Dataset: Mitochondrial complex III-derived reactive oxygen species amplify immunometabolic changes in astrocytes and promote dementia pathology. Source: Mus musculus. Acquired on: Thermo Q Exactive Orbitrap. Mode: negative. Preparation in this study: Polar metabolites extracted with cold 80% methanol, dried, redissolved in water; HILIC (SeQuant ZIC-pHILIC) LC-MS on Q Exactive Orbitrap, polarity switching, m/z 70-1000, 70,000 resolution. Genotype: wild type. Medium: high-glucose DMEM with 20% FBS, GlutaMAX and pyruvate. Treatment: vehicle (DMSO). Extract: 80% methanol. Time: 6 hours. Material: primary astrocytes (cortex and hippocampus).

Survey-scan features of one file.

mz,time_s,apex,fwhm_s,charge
880.781,743,1.7e5,8,-
335.966,743,1.2e5,6,-
537.742,743,6.1e4,18,-
138.980,743,5.8e4,8,-
73.232,744,2.7e5,17,-
202.072,744,2.3e5,23,-
146.025,744,2.1e5,364,-
173.009,744,2.0e5,12,-
78.955,744,2.0e5,8,-
264.952,744,1.7e5,8,-
277.032,744,1.7e5,18,-
78.962,744,9.7e4,5,-
139.980,744,9.4e4,17,-
77.884,744,8.9e4,12,-
80.963,745,2.7e5,13,-
198.917,745,2.5e5,34,-
397.889,745,2.3e5,8,-
416.850,745,1.9e5,24,-
184.061,745,8.9e4,54,-
91.804,745,4.6e4,11,-
634.743,746,2.1e5,16,-
316.868,746,1.7e5,11,-
404.053,746,1.6e5,11,-
97.976,746,8.1e4,17,-
73.215,746,7.9e4,17,-
178.960,747,3.4e5,34,-
176.922,747,3.2e5,14,-
732.721,747,2.2e5,23,-
262.093,747,1.4e5,14,-
374.913,747,1.4e5,22,-
293.058,747,8.3e4,10,-
298.856,747,6.1e4,19,-
782.806,749,4.0e5,13,-
176.998,749,3.2e5,14,-
189.051,749,2.0e5,16,-
258.926,749,1.7e5,22,-
791.317,749,1.6e5,12,-
143.035,750,3.7e5,219,-
125.024,750,2.4e5,13,-
193.035,750,1.6e5,14,-
